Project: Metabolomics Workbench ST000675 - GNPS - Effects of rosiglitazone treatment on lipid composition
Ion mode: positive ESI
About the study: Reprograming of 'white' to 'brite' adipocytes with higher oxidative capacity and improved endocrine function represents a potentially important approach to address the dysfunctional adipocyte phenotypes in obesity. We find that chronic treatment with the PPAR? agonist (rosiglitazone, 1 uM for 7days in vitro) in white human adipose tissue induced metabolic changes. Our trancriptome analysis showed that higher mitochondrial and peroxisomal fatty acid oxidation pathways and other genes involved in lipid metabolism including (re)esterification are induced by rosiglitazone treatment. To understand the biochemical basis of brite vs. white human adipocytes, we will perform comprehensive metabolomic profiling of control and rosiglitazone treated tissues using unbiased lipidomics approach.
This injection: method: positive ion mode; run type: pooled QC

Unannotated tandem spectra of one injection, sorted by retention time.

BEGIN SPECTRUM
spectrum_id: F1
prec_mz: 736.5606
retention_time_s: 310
678.5097 / 999
736.5684 / 239
184.0733 / 197
676.2437 / 55
100.1121 / 21
618.1843 / 13
END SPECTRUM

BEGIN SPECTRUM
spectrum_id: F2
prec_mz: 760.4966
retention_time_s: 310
702.5571 / 999
184.0736 / 252
701.5652 / 115
760.4920 / 40
601.5190 / 34
185.0740 / 31
742.5262 / 22
700.3359 / 13
701.5305 / 13
END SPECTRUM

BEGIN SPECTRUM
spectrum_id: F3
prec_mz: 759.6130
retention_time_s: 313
701.5600 / 999
184.0736 / 258
759.6129 / 141
END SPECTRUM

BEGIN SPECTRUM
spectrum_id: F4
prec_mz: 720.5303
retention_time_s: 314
720.5365 / 999
184.0713 / 103
500.4848 / 75
518.4923 / 63
621.3633 / 60
690.9914 / 56
691.0126 / 35
621.3286 / 27
398.1756 / 19
518.5101 / 16
280.2584 / 12
500.4650 / 11
185.0851 / 10
262.2516 / 8
100.1073 / 7
558.5164 / 6
END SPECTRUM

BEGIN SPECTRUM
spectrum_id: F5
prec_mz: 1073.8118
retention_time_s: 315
723.5419 / 999
1073.8195 / 703
664.4659 / 181
724.5542 / 42
665.4451 / 35
540.4620 / 29
664.5098 / 15
540.4889 / 14
723.5007 / 10
END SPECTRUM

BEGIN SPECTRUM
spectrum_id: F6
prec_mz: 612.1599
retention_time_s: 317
281.0527 / 999
355.0698 / 879
612.1631 / 793
297.0818 / 502
223.0639 / 280
595.1381 / 224
207.0321 / 144
299.0641 / 124
371.1019 / 98
373.0831 / 81
266.9982 / 75
265.0219 / 29
73.0497 / 23
191.0057 / 18
577.1490 / 15
415.0428 / 13
357.0724 / 12
END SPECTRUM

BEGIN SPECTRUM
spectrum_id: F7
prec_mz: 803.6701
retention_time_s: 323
744.4675 / 999
620.4728 / 872
803.6615 / 628
184.0736 / 205
619.4725 / 152
413.2649 / 112
598.4916 / 90
146.9816 / 73
743.4649 / 43
END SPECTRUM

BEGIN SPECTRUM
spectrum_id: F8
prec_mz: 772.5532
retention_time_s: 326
772.5446 / 999
712.5490 / 149
184.0715 / 117
653.4751 / 24
529.4855 / 16
528.4783 / 16
165.0939 / 9
END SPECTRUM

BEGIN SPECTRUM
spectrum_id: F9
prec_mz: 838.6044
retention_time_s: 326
780.5511 / 999
184.0706 / 175
753.5383 / 83
838.5928 / 61
753.5111 / 41
820.6248 / 39
755.5293 / 13
281.0497 / 11
125.0033 / 10
END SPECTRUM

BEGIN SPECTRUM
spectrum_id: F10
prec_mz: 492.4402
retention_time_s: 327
429.3713 / 999
492.4425 / 877
475.2942 / 305
363.1756 / 266
419.2466 / 217
251.0513 / 138
307.1106 / 134
165.0928 / 99
149.0226 / 59
102.1273 / 58
411.0843 / 39
163.1098 / 37
57.0767 / 29
141.1624 / 23
85.0991 / 13
END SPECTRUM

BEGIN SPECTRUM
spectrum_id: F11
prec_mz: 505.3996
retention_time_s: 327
505.3968 / 999
59.0619 / 954
END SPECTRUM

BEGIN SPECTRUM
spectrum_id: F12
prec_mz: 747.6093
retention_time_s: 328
747.6023 / 999
184.0732 / 343
689.5649 / 247
689.5330 / 86
729.5953 / 64
742.5620 / 27
730.5441 / 24
546.5415 / 17
301.1437 / 12
124.9976 / 11
166.0676 / 9
569.4605 / 6
END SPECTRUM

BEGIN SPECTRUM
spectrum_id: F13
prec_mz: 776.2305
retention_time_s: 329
776.2311 / 999
355.0689 / 462
371.1005 / 408
445.1200 / 230
429.0876 / 205
281.0507 / 172
341.0160 / 149
741.1954 / 144
503.1054 / 136
266.9988 / 67
297.0821 / 63
223.0627 / 59
519.1366 / 57
389.1139 / 27
415.0352 / 24
207.0315 / 23
221.0825 / 18
593.4551 / 15
717.4513 / 15
326.9626 / 14
730.5253 / 12
147.0638 / 9
END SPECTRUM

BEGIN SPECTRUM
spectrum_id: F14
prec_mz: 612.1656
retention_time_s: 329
355.0727 / 999
281.0484 / 944
612.1686 / 894
297.0846 / 644
223.0631 / 453
371.1027 / 275
207.0314 / 254
595.1414 / 233
267.0089 / 131
299.0670 / 101
595.1114 / 73
373.0808 / 70
595.1588 / 47
73.0516 / 39
265.0224 / 39
400.9898 / 36
357.0818 / 34
266.9934 / 33
147.0760 / 29
355.1010 / 23
299.0463 / 21
371.8958 / 12
END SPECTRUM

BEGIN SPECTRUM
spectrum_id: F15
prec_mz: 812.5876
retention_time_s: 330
754.5403 / 999
812.5913 / 353
184.0713 / 165
794.5914 / 69
752.5360 / 34
794.6160 / 27
502.3363 / 16
547.4771 / 13
752.5168 / 13
569.4414 / 13
752.1358 / 10
END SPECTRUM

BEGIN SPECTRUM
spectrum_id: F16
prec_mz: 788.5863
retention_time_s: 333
730.5375 / 999
599.5040 / 232
788.5940 / 218
184.0745 / 167
770.6089 / 35
313.2760 / 27
770.5637 / 16
771.5063 / 16
701.4798 / 12
647.5408 / 12
END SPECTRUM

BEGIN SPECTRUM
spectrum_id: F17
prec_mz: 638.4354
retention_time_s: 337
621.3134 / 999
509.1871 / 199
565.2498 / 188
638.4272 / 123
453.1233 / 80
279.1168 / 39
223.0546 / 35
88.1122 / 26
335.1805 / 26
271.2006 / 25
397.0526 / 18
621.1904 / 15
213.1591 / 13
241.1925 / 12
END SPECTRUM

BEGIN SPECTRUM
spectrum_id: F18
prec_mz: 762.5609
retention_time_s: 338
762.5576 / 999
621.4898 / 418
184.0717 / 158
573.4954 / 63
579.4940 / 55
704.6014 / 40
704.5746 / 34
703.4886 / 34
577.5162 / 21
335.2599 / 14
703.6046 / 13
621.5373 / 13
703.5653 / 7
124.9975 / 6
END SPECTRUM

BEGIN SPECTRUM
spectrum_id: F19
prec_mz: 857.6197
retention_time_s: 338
756.5441 / 999
756.5693 / 713
184.0734 / 482
74.0981 / 341
757.5519 / 135
839.6229 / 107
185.0766 / 83
219.1741 / 36
577.2561 / 29
END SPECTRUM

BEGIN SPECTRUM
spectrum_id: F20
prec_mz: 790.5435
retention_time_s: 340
790.5482 / 999
778.5292 / 200
601.5200 / 179
184.0736 / 115
607.4689 / 81
703.5682 / 67
619.4860 / 64
778.5682 / 56
719.4562 / 54
731.4498 / 46
354.1944 / 40
731.4808 / 39
743.4505 / 31
595.4792 / 28
780.5399 / 24
773.5447 / 24
601.5546 / 21
573.4701 / 20
END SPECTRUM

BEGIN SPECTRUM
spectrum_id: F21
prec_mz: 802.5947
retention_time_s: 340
219.1743 / 999
220.1780 / 509
785.5298 / 247
743.4616 / 96
619.4711 / 91
729.4671 / 34
203.1435 / 24
END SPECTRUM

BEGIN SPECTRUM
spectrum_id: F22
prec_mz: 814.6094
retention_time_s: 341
756.5538 / 999
814.6055 / 152
184.0733 / 136
755.4637 / 73
631.4685 / 65
END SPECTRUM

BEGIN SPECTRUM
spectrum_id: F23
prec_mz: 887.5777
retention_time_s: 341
802.5520 / 999
802.5319 / 730
887.5747 / 700
627.5364 / 456
743.4626 / 413
756.5342 / 313
184.0700 / 278
103.0877 / 231
802.5033 / 193
743.4794 / 186
843.5335 / 132
518.3041 / 104
619.4693 / 94
843.4946 / 66
104.0754 / 23
END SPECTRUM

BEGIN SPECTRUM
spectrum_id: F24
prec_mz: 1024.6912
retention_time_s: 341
520.5074 / 999
1006.6652 / 931
264.2667 / 283
844.5751 / 171
538.5189 / 169
502.4995 / 157
844.6161 / 147
1006.7176 / 45
END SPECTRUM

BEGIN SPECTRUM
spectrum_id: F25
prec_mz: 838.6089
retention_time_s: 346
780.5559 / 999
838.6136 / 218
184.0731 / 130
820.6219 / 20
END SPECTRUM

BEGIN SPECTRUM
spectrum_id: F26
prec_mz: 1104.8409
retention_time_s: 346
1104.8326 / 999
703.5670 / 805
725.5722 / 747
703.5902 / 735
726.5662 / 660
803.5475 / 496
704.5833 / 449
725.5487 / 448
666.4878 / 437
184.0716 / 329
704.5578 / 318
802.5378 / 298
781.5796 / 196
781.5263 / 130
542.4921 / 109
667.4911 / 90
782.5643 / 65
666.4702 / 60
705.5778 / 31
502.5047 / 26
END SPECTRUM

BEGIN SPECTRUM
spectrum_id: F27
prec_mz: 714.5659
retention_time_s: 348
573.4890 / 999
703.5710 / 612
184.0726 / 327
666.4817 / 221
542.4894 / 118
520.5033 / 24
311.2607 / 21
502.5007 / 16
86.0963 / 13
125.0012 / 12
263.2403 / 11
685.0464 / 11
END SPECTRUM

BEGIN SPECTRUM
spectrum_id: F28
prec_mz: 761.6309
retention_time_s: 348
703.5739 / 999
184.0731 / 280
END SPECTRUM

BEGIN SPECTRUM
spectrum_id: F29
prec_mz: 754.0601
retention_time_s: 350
725.5575 / 999
184.0739 / 601
703.5724 / 566
707.5483 / 329
666.4782 / 275
706.5392 / 207
542.4898 / 167
754.0564 / 158
621.4896 / 146
745.4822 / 105
745.5476 / 91
708.5461 / 89
599.4961 / 58
729.5391 / 41
726.5614 / 36
728.5399 / 33
744.5723 / 27
744.5374 / 25
502.3184 / 24
744.5514 / 24
146.9799 / 24
704.5829 / 20
END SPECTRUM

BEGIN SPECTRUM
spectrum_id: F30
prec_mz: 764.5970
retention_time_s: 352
706.5377 / 999
623.5020 / 811
184.0732 / 451
337.2788 / 74
579.5314 / 62
203.1772 / 13
END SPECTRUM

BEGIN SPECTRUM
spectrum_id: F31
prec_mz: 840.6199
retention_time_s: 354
782.5714 / 999
184.0728 / 134
781.4790 / 19
822.6141 / 19
657.4778 / 13
END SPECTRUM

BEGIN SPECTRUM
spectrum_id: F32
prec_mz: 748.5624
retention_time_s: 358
748.5660 / 999
184.0691 / 112
719.0673 / 95
708.4509 / 63
546.5344 / 55
607.4940 / 44
END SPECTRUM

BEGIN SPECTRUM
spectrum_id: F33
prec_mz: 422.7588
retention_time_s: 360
367.1940 / 999
422.7627 / 276
163.0159 / 83
295.1946 / 59
125.0037 / 47
231.0662 / 46
181.0273 / 24
86.0996 / 22
71.0765 / 15
END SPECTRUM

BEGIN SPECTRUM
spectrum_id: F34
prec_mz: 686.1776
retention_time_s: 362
355.0708 / 999
686.1823 / 971
371.0987 / 606
281.0505 / 366
429.0884 / 219
223.0650 / 134
266.9994 / 126
341.0160 / 105
297.0797 / 102
207.0309 / 62
373.0814 / 45
669.1508 / 35
447.1009 / 33
447.1173 / 27
371.1364 / 25
191.0049 / 19
299.0623 / 11
END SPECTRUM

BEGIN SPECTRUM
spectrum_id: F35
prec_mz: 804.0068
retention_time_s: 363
783.5739 / 999
184.0712 / 725
782.5698 / 670
784.5718 / 180
185.0773 / 97
621.4907 / 96
784.6029 / 43
745.4534 / 32
758.5662 / 26
166.0639 / 12
220.1808 / 10
219.1793 / 10
END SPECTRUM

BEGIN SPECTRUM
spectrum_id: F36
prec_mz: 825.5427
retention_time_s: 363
825.5512 / 999
807.5825 / 87
478.3277 / 79
184.0721 / 77
550.3377 / 70
767.6022 / 53
806.5825 / 36
767.5763 / 35
646.4881 / 32
642.5252 / 32
807.6001 / 27
697.4121 / 25
550.3060 / 22
785.4335 / 9
766.5189 / 9
766.5424 / 9
740.5886 / 9
623.4906 / 8
478.3541 / 7
367.1934 / 6
END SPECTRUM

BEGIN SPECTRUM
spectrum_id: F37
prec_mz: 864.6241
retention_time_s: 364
806.5731 / 999
864.6248 / 190
184.0739 / 129
540.5345 / 36
522.5248 / 21
604.5388 / 13
END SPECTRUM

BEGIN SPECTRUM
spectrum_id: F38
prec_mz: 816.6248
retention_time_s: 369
758.5684 / 999
816.6127 / 206
184.0734 / 155
627.5353 / 10
END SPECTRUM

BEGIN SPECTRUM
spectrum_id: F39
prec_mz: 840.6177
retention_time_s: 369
782.5703 / 999
840.6082 / 269
184.0721 / 156
655.5391 / 24
502.3267 / 12
END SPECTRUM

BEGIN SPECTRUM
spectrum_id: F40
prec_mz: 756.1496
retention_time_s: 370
184.0741 / 999
185.0794 / 177
125.0037 / 73
END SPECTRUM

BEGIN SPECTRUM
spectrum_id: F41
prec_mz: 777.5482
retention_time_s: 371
777.5408 / 999
502.3287 / 171
478.3292 / 141
649.4254 / 62
575.5137 / 38
575.4905 / 21
664.2661 / 21
760.5853 / 19
184.0695 / 19
637.4355 / 16
758.5790 / 15
775.0634 / 15
362.1829 / 12
502.2539 / 12
772.5153 / 12
592.5363 / 10
760.5563 / 10
758.5568 / 9
737.4542 / 9
509.3100 / 7
319.1865 / 6
649.3922 / 5
END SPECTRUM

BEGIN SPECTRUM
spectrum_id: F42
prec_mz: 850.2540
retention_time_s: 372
850.2536 / 999
355.0736 / 298
371.1056 / 252
429.0884 / 233
281.0515 / 183
445.1145 / 169
815.2205 / 109
341.0212 / 109
371.0923 / 82
297.0819 / 41
223.0656 / 29
73.0489 / 20
503.1020 / 11
END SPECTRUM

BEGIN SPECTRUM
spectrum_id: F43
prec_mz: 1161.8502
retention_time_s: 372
758.5734 / 999
780.5610 / 629
1161.8440 / 536
781.5569 / 454
759.5814 / 361
784.5867 / 269
806.5831 / 259
783.5812 / 250
808.5995 / 240
782.5791 / 227
760.5883 / 183
184.0744 / 163
785.5872 / 121
805.5523 / 103
721.4796 / 102
780.5252 / 102
807.5450 / 71
807.5679 / 71
782.5444 / 70
808.5584 / 57
758.6083 / 55
806.5479 / 47
END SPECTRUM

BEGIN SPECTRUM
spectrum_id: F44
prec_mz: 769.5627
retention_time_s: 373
758.5695 / 999
184.0726 / 456
721.4824 / 196
597.4845 / 109
759.5690 / 46
575.5052 / 45
185.0770 / 44
600.5084 / 39
710.4826 / 24
760.5652 / 23
751.5454 / 23
146.9821 / 20
761.5744 / 20
125.0013 / 18
767.1102 / 17
502.3387 / 15
626.5088 / 10
586.4932 / 10
END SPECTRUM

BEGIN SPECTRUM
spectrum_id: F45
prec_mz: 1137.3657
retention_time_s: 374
758.5653 / 999
808.5891 / 309
184.0697 / 113
759.5706 / 42
758.6177 / 42
END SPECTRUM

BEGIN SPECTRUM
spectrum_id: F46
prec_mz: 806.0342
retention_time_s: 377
784.5864 / 999
785.5841 / 940
184.0733 / 459
747.5762 / 224
623.5044 / 125
747.5035 / 122
786.5659 / 104
786.6026 / 81
746.5133 / 48
746.4839 / 36
185.0766 / 35
503.3327 / 33
806.0419 / 25
746.5802 / 20
504.3416 / 20
445.2819 / 19
786.5823 / 17
601.5342 / 14
END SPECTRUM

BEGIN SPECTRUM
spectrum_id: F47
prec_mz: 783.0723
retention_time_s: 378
184.0732 / 999
781.5542 / 111
758.5737 / 89
759.5707 / 69
780.5466 / 60
783.0776 / 39
748.4811 / 38
124.9971 / 32
740.5095 / 28
185.0743 / 22
END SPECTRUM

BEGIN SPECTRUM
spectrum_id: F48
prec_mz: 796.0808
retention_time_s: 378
784.5799 / 999
785.5909 / 812
184.0730 / 399
623.4963 / 163
796.0733 / 153
747.4944 / 150
624.5032 / 107
790.5917 / 97
748.4904 / 88
601.5106 / 79
790.5563 / 54
185.0758 / 23
146.9832 / 18
788.5948 / 18
784.5239 / 17
786.5911 / 16
529.3613 / 15
781.5319 / 14
502.3121 / 12
787.5972 / 11
748.5236 / 11
END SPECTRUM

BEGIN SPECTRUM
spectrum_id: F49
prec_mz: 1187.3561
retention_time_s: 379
806.5634 / 999
784.5837 / 685
1187.3608 / 312
747.4937 / 98
623.5012 / 59
184.0722 / 56
772.5894 / 44
785.5857 / 43
807.5718 / 22
601.5172 / 14
746.5625 / 13
808.5907 / 12
END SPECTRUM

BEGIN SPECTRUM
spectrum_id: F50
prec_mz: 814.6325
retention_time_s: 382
814.6255 / 999
758.5710 / 407
184.0719 / 163
629.5508 / 85
755.4938 / 22
755.5269 / 8
185.0776 / 7
631.5117 / 6
END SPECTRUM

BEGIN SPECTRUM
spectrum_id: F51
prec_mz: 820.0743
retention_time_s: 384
808.5833 / 999
184.0722 / 966
809.5800 / 473
732.6088 / 274
811.6138 / 219
812.5936 / 179
772.5266 / 178
185.0750 / 169
647.4940 / 160
648.5052 / 148
810.5898 / 146
807.5571 / 126
807.5959 / 119
771.4913 / 90
806.5586 / 86
636.4984 / 65
747.4924 / 64
809.6440 / 53
784.5776 / 52
773.5108 / 52
649.5160 / 47
811.5668 / 40
END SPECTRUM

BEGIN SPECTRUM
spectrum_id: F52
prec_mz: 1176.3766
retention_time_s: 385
784.5849 / 999
766.5740 / 743
1176.3727 / 697
767.5655 / 468
184.0735 / 212
785.5921 / 208
786.5740 / 190
753.5797 / 158
808.5681 / 145
786.6014 / 143
809.5998 / 102
742.5767 / 98
734.5717 / 90
767.6002 / 89
768.5963 / 71
831.5744 / 59
735.5818 / 55
806.5524 / 51
570.5178 / 49
796.6068 / 43
795.5793 / 43
768.5552 / 43
END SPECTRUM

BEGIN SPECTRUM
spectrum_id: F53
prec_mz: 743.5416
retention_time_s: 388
184.0731 / 999
602.5227 / 383
185.0764 / 199
601.5170 / 36
503.3338 / 30
124.9998 / 29
741.1931 / 21
502.3344 / 21
END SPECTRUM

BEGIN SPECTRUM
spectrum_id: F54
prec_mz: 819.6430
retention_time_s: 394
761.5886 / 999
184.0735 / 429
760.5868 / 93
185.0771 / 59
END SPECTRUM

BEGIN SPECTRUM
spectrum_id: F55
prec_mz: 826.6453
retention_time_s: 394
826.6438 / 999
768.5770 / 666
184.0747 / 533
766.5795 / 451
796.5452 / 145
577.5278 / 124
86.1073 / 36
185.0754 / 17
END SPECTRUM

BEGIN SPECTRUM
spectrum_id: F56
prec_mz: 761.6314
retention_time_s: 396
184.0726 / 999
185.0752 / 428
125.0000 / 93
759.1542 / 92
86.0980 / 38
497.3453 / 27
496.3407 / 23
578.5185 / 21
END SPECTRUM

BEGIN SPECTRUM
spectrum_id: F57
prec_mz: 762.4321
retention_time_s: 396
184.0734 / 999
185.0765 / 343
186.0777 / 129
125.0003 / 38
760.1584 / 19
END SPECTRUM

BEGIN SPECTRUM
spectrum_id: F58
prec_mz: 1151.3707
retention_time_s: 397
782.5691 / 999
760.5880 / 712
1151.3844 / 168
184.0719 / 92
780.5956 / 66
723.4843 / 65
761.6008 / 45
599.4942 / 44
761.5754 / 42
723.5077 / 38
577.5287 / 35
759.6243 / 34
783.5554 / 25
781.6076 / 20
783.5798 / 15
END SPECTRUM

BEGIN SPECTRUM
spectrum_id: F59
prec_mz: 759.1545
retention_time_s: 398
184.0728 / 999
185.0759 / 132
125.0009 / 37
740.6132 / 23
756.1990 / 20
END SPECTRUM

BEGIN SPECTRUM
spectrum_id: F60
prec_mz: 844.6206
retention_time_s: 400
786.6012 / 999
844.6328 / 420
184.0732 / 160
836.6096 / 31
835.6042 / 28
834.6050 / 22
837.6148 / 14
END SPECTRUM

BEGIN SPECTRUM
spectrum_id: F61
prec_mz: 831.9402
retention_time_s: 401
811.5945 / 999
810.5960 / 696
184.0747 / 545
786.6260 / 348
786.5906 / 298
810.5748 / 202
773.6258 / 197
773.5688 / 98
649.5259 / 90
812.6197 / 67
773.5983 / 66
185.0778 / 24
END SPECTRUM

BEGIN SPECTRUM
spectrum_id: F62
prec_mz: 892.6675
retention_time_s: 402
834.6031 / 999
892.6735 / 507
184.0719 / 134
832.5815 / 108
810.5671 / 94
834.5664 / 92
874.6652 / 85
836.6269 / 67
832.5532 / 67
707.4407 / 59
568.5637 / 51
836.5820 / 29
627.5501 / 25
END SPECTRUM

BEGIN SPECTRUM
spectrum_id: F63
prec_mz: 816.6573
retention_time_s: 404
760.5848 / 999
184.0716 / 470
757.5222 / 133
633.5308 / 100
810.5886 / 87
631.5728 / 72
631.5466 / 69
811.6007 / 61
186.0772 / 40
786.5781 / 34
463.3192 / 33
812.5975 / 26
787.5999 / 26
185.0778 / 22
187.0752 / 17
END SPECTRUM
